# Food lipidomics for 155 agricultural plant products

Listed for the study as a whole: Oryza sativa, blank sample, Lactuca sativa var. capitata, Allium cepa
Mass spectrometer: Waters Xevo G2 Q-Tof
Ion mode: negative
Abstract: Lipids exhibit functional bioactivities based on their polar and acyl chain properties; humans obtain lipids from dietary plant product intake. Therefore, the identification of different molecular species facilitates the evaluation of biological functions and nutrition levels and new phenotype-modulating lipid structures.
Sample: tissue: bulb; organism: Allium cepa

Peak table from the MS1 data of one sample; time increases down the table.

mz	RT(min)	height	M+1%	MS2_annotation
221.8426	0.17	7.3e2	-
176.8428	0.22	1.6e3	-
404.1052	0.23	4.2e3	-
379.0838	0.23	2.8e3	-
278.8496	0.23	2.6e3	-
625.1448	0.24	2.4e4	32
341.1099	0.24	2.3e4	13
179.0565	0.24	9.8e3	-
143.0345	0.24	2.8e3	-
639.1625	0.24	2.2e3	-
215.0335	0.24	1.8e3	-
463.0899	0.27	2.5e5	25
367.1061	0.27	2.2e4	-
136.9734	0.27	1.4e4	-
113.0238	0.27	6.9e3	-
101.0238	0.27	3.9e3	-
805.2121	0.27	3.4e3	-
332.9777	0.27	2.6e3	-
131.0358	0.27	1.6e3	-
142.9995	0.27	1.3e3	-
145.0536	0.27	8.1e2	-
563.1455	0.27	8.1e2	-
927.1875	0.31	9.9e3	42	C42H39O24-
941.2070	0.31	5.4e3	50
347.0459	0.35	1.2e3	-
373.0121	0.35	7.0e2	-
329.0377	0.37	3.0e3	-
551.0822	0.37	7.3e2	-
210.9502	0.38	1.4e3	-
178.8449	0.38	8.5e2	-
591.1172	0.38	6.8e2	-
190.9284	0.40	1.4e3	-
146.9397	0.41	1.6e3	-
161.0099	0.41	7.3e3	-
127.0220	0.41	4.4e3	-
206.9740	0.41	1.7e3	-
102.9481	0.41	1.3e3	-
178.9757	0.42	8.0e2	-
129.0382	0.44	9.6e2	-
178.9794	0.44	8.2e2	-
128.0242	0.44	7.3e2	-
304.8838	0.47	9.0e2	-
162.8398	0.49	7.0e2	-
221.8452	0.57	9.1e2	-
195.8120	0.57	9.0e2	-
100.9316	0.58	8.8e2	-
206.9731	0.60	8.5e2	-
109.0405	0.61	8.0e2	-
195.8092	0.63	8.7e2	-
219.8474	0.63	1.8e3	-
221.8431	0.63	1.4e3	-
463.0849	0.72	1.3e3	-
178.8425	0.74	1.7e3	-
221.8452	0.75	1.0e3	-
210.9503	0.78	8.4e2	-
178.8410	0.83	1.3e3	-
176.8443	0.83	1.3e3	-
160.8417	0.86	7.4e2	-
219.8464	0.87	1.4e3	19
180.8395	0.98	9.4e2	-
109.0431	1.02	7.2e2	-
176.8433	1.09	1.0e3	-
178.8400	1.09	1.5e3	-
180.8397	1.09	9.3e2	-
210.9508	1.12	8.7e2	-
197.8080	1.17	7.4e2	-
109.0377	1.19	7.1e2	-
219.8452	1.19	1.5e3	-
176.8431	1.24	1.7e3	-
261.8900	1.25	8.4e2	-
221.8430	1.29	1.2e3	-
180.8399	1.32	9.0e2	-
195.8080	1.39	7.1e2	-
221.8447	1.40	9.0e2	-
219.8442	1.41	1.5e3	-
219.8473	1.43	1.1e3	-
176.8415	1.44	1.1e3	-
180.8398	1.46	1.0e3	-
221.8421	1.51	1.2e3	-
219.8467	1.56	1.3e3	-
176.8442	1.56	1.9e3	-
100.9332	1.58	9.3e2	-
219.8441	1.60	1.3e3	-
320.7253	1.61	7.0e2	-
180.8406	1.62	1.2e3	-
221.8404	1.65	1.1e3	-
649.3823	1.66	1.3e3	56
219.8458	1.67	1.5e3	-
109.0409	1.67	1.1e3	-
197.8102	1.68	7.8e2	-
197.8072	1.70	7.0e2	-
176.8401	1.75	1.4e3	-
485.2838	1.79	1.4e4	31
180.8391	1.79	9.2e2	-
503.3297	1.83	6.9e2	-
180.8405	1.89	9.5e2	-
158.9745	1.94	7.3e2	-
195.8118	1.94	6.9e2	-
669.4519	1.96	8.0e2	-
100.9335	1.96	9.6e2	-
303.9441	1.98	8.4e2	-
176.8438	1.99	1.1e3	-
109.0419	2.03	6.9e2	-
178.8420	2.05	2.0e3	-
197.8073	2.07	7.5e2	-
221.8435	2.08	1.4e3	-
100.9305	2.09	7.8e2	-
550.3482	2.15	1.3e3	-
610.3720	2.16	1.4e4	34
662.3342	2.16	1.0e3	19
551.3485	2.17	8.4e2	-
197.8094	2.23	9.6e2	-
263.8932	2.24	9.9e2	-
271.2280	2.25	1.5e3	19
261.8926	2.26	7.0e2	-
221.8413	2.26	1.2e3	-
255.8230	2.27	8.2e2	-
320.7179	2.28	8.7e2	-
176.8437	2.29	1.3e3	-
158.9748	2.31	8.9e2	-
109.0392	2.31	8.7e2	-
180.8393	2.31	1.1e3	-
221.8426	2.34	1.1e3	-
197.8064	2.37	7.1e2	-
219.8460	2.40	1.5e3	-
257.8188	2.42	8.0e2	-
180.8394	2.44	9.6e2	-
180.8415	2.48	9.8e2	-
180.8377	2.50	1.1e3	-
197.8063	2.51	8.8e2	-
221.8444	2.52	8.4e2	-
109.0406	2.53	7.3e2	-
221.8404	2.57	1.0e3	-
669.4502	2.57	9.2e2	-
257.8194	2.60	7.5e2	-
195.8107	2.61	7.3e2	-
176.8437	2.63	1.6e3	-
255.8201	2.64	8.8e2	-
221.8390	2.66	1.2e3	-
279.2343	2.66	9.2e2	26
158.9760	2.66	9.5e2	-
195.8119	2.67	7.1e2	-
197.8091	2.69	7.6e2	-
221.8438	2.71	9.5e2	-
176.8438	2.72	1.3e3	-
259.8152	2.76	8.8e2	-
324.7127	2.77	7.2e2	-
180.8402	2.78	1.1e3	-
669.4489	2.78	1.1e3	-
221.8456	2.81	9.2e2	-
669.4388	2.82	8.1e2	-
160.8418	2.83	6.8e2	-
158.9759	2.88	9.5e2	-
109.0422	2.92	9.0e2	-
221.8452	2.94	8.2e2	-
221.8432	2.97	1.1e3	-
669.4479	2.98	1.1e3	-
109.0396	2.98	8.2e2	-
219.8458	2.98	1.7e3	-
169.8744	3.01	7.3e2	-
219.8424	3.02	1.3e3	-
669.4552	3.02	9.8e2	-
180.8394	3.03	1.3e3	-
197.8099	3.04	7.5e2	-
669.4474	3.07	1.0e3	-
671.4665	3.08	8.8e2	-
195.8111	3.09	1.3e3	-
109.0380	3.11	7.6e2	-
583.3791	3.13	1.4e3	40
593.4080	3.13	5.5e3	52
219.8474	3.13	1.2e3	-
197.8087	3.15	8.6e2	-
619.4231	3.16	3.9e3	44
609.4016	3.16	1.3e3	-
671.4626	3.16	7.2e2	-
100.9331	3.19	1.6e3	-
109.0402	3.20	9.7e2	-
221.8415	3.20	7.2e2	-
176.8434	3.20	1.6e3	-
607.4205	3.25	3.1e3	-
109.0420	3.25	7.9e2	-
607.4260	3.25	3.2e3	-
608.4285	3.27	1.4e3	-
669.4549	3.27	1.1e3	-
195.8124	3.28	8.6e2	-
197.8116	3.29	7.1e2	-
176.8416	3.30	1.4e3	-
221.8444	3.30	7.5e2	-
219.8458	3.31	1.1e3	-
257.8175	3.32	7.7e2	-
669.4520	3.34	1.1e3	-
100.9330	3.35	1.5e3	-
109.0403	3.37	8.9e2	-
621.4388	3.39	2.5e4	42
611.4103	3.39	6.0e3	41
158.9754	3.45	1.3e3	-
195.8098	3.47	7.1e2	-
180.8401	3.47	1.0e3	-
739.5138	3.48	2.2e3	34
109.0397	3.48	9.9e2	-
197.8078	3.49	8.4e2	-
779.5339	3.49	7.6e2	-
716.5360	3.50	1.1e3	57
763.5431	3.50	9.5e2	-
669.4618	3.50	8.9e2	-
752.5150	3.50	1.3e3	-
876.5139	3.50	9.2e2	-
971.5526	3.50	8.6e2	66
814.5068	3.50	7.0e2	-
738.5107	3.51	4.1e3	-
981.5845	3.51	3.4e3	70
762.5441	3.51	1.4e3	-
1033.5335	3.51	8.4e2	-
831.5068	3.53	7.2e3	41
841.5164	3.54	2.2e3	53
669.4513	3.55	1.3e3	-
819.5045	3.55	3.4e3	59
197.8104	3.55	6.9e2	-
857.5217	3.56	8.0e3	43	C45H78O13P-
197.8047	3.58	7.4e2	-
355.3213	3.58	3.8e3	32
859.5191	3.59	9.6e2	-
698.5230	3.61	1.1e3	40
734.4997	3.61	9.3e2	46
219.8460	3.61	9.1e2	-
846.5294	3.62	1.4e3	-
743.4882	3.62	4.1e3	-
744.5086	3.62	2.7e3	-
845.5208	3.63	2.9e3	-
714.5082	3.63	2.6e3	69
564.4073	3.63	7.8e2	-
766.5277	3.65	5.1e3	40
793.5467	3.65	3.6e3	32
890.5294	3.65	2.7e3	-
776.5559	3.66	1.2e4	41
730.5478	3.66	8.9e3	46
740.5252	3.66	5.9e3	43
769.5073	3.66	5.3e3	42
890.5370	3.66	3.8e3	-
828.5173	3.66	2.2e3	73
794.5424	3.66	1.7e3	38
731.4922	3.66	1.7e3	-
910.3974	3.66	8.1e2	51
820.5405	3.66	7.6e2	-
1565.0660	3.68	2.8e3	53
817.5180	3.68	2.0e3	-
707.4707	3.68	9.5e2	-
983.5982	3.69	2.7e3	-
833.5208	3.70	6.6e4	49	PI 34:2, C43H79O13P [M-H]-
933.4583	3.70	2.7e3	-
838.4854	3.70	1.1e3	-
1575.0547	3.70	8.8e2	-
931.4881	3.71	3.6e3	52
1535.0738	3.71	9.5e2	-
746.5447	3.71	9.1e2	-
843.5348	3.71	8.0e2	-
901.5161	3.71	6.9e2	-
176.8433	3.72	1.3e3	-
1563.0547	3.72	9.9e2	59
742.5324	3.72	7.0e2	-
774.5373	3.73	9.5e2	-
728.5371	3.74	1.6e3	-
826.5033	3.74	8.6e2	-
873.5277	3.75	1.3e3	-
764.5149	3.75	6.8e2	-
758.5421	3.76	1.0e4	52
748.5136	3.76	4.0e3	21
775.5362	3.76	3.4e3	-
369.3378	3.76	1.9e3	-
1548.0595	3.76	1.5e3	-
859.5358	3.76	1.5e3	54
811.5049	3.76	1.5e3	-
751.5218	3.76	9.7e2	-
670.4538	3.76	9.0e2	-
712.5368	3.77	6.4e3	45
819.5244	3.77	5.1e3	48
778.5754	3.77	1.5e3	-
1459.0484	3.80	3.1e3	69
732.5611	3.80	1.2e3	-
1480.0832	3.80	1.0e3	-
745.5036	3.81	5.9e4	47	PG 34:2, C40H75O10P [M-H]-
1492.0184	3.81	5.5e3	-
1494.0203	3.81	2.6e3	31
846.4365	3.81	1.4e3	43
737.4965	3.81	1.1e3	-
824.5455	3.82	5.3e3	51
844.4654	3.82	1.2e3	-
886.4357	3.82	7.0e2	-
716.5255	3.83	4.2e3	36
709.4830	3.85	1.0e4	44	*OCC(COP(=O)(O)OC)O* with * = 2 chains, 36:4 in total, C40H71O8P [M-H]-
847.5306	3.85	2.0e3	-
776.5507	3.86	1.6e3	-
812.5362	3.86	1.5e3	67
959.5957	3.86	1.3e3	49
766.5272	3.86	7.4e2	-
714.5523	3.87	2.5e3	-
874.5398	3.87	2.0e3	35
730.5418	3.87	1.1e3	-
814.5123	3.87	8.7e2	-
985.6131	3.90	7.8e3	50
760.5584	3.90	6.1e3	48
742.5405	3.90	5.2e3	48
750.5321	3.90	3.1e3	39
777.5555	3.90	2.8e3	40
800.5584	3.90	1.1e3	-
770.5319	3.90	1.1e3	-
939.6034	3.90	1.0e3	66
1099.5983	3.90	9.7e2	-
976.5898	3.90	9.4e2	-
728.4792	3.91	8.7e2	-
835.5349	3.93	4.3e3	56
866.5373	3.93	3.2e3	39
158.9752	3.93	8.1e2	-
867.5382	3.93	1.2e3	44
721.5051	3.93	2.2e3	-
722.5175	3.93	1.1e3	-
800.5467	3.95	2.7e3	46
816.5363	3.95	1.1e3	36
383.3541	3.96	2.0e4	29
821.5423	3.96	4.1e3	52
759.5200	3.96	1.1e3	-
826.5621	3.97	5.8e4	53
786.5136	3.97	3.3e3	43
712.4945	3.97	2.8e3	38
788.5436	3.97	2.4e3	45
766.5406	3.97	1.2e3	-
843.5593	3.97	1.0e3	-
840.5722	3.99	9.2e2	-
738.5097	4.02	4.3e4	49	PE 36:4, C41H74NO8P [M-H]-
685.4848	4.02	9.4e3	35	*OCC(COP(=O)(O)OC)O* with * = 2 chains, 34:2 in total, C38H71O8P [M-H]-
700.4935	4.02	3.6e3	50
747.5203	4.02	2.2e3	49
1520.0752	4.02	2.0e3	100
1478.0210	4.02	1.4e3	131
767.5428	4.02	1.1e3	30
961.6151	4.05	8.6e3	70
915.6085	4.05	1.1e3	-
712.5069	4.07	1.3e3	-
951.5869	4.07	1.2e3	-
842.5404	4.09	3.5e3	79
711.4929	4.09	1.1e3	-
894.5383	4.11	9.4e2	-
814.5609	4.12	2.7e3	49
987.6305	4.12	2.1e3	-
792.5324	4.14	1.1e3	-
742.5367	4.16	1.7e3	-
816.5612	4.16	1.7e3	55
1560.1135	4.16	1.3e3	-
802.5617	4.17	4.4e4	47
397.3714	4.17	1.7e3	-
1430.0184	4.19	3.4e3	95
714.5092	4.20	7.0e4	48	PE 34:2, C39H74NO8P [M-H]-
1472.0676	4.20	3.0e3	97
823.5560	4.20	2.6e3	53
813.5381	4.20	7.4e2	-
743.5408	4.20	7.2e2	77
828.5778	4.25	1.1e4	47
740.5268	4.27	6.2e3	42	PE 36:3, C41H76NO8P [M-H]-
178.8429	4.29	3.4e3	-
963.6306	4.31	1.6e3	81
180.8394	4.31	1.5e3	-
953.6027	4.31	7.0e2	-
746.5716	4.32	2.5e3	46
176.8426	4.32	1.8e3	-
819.5505	4.32	1.1e3	-
176.8449	4.34	1.7e3	-
766.5418	4.35	3.1e3	46
790.5499	4.36	1.0e3	-
792.5486	4.37	3.7e3	41
729.5270	4.38	1.3e3	-
854.5961	4.38	8.3e2	57
411.3865	4.40	7.4e3	25
411.3832	4.41	6.5e3	-
728.5241	4.41	2.8e3	-
816.5762	4.41	2.3e3	47
353.3430	4.41	1.1e3	-
827.5717	4.42	1.0e3	-
989.6403	4.43	8.5e2	59
670.4585	4.43	6.8e2	-
818.5857	4.44	8.4e2	-
716.5258	4.45	6.8e3	43	C39H75NO8P-
730.5766	4.47	1.2e3	61
842.6016	4.47	7.9e2	-
794.5458	4.47	1.1e3	47
804.5772	4.48	7.3e3	-
784.5519	4.49	9.4e2	-
856.5403	4.50	8.2e2	-
805.5790	4.52	3.2e3	-
760.5875	4.52	1.5e3	50
743.5336	4.52	6.9e2	-
806.5844	4.54	1.2e3	-
826.5705	4.54	1.5e3	-
158.9755	4.55	9.7e2	-
197.8099	4.56	6.9e2	-
830.5962	4.56	2.0e3	-
826.5593	4.56	1.5e3	46
714.5027	4.57	6.9e2	-
669.4582	4.57	1.1e3	-
197.8056	4.59	8.9e2	-
742.5401	4.60	2.4e3	51
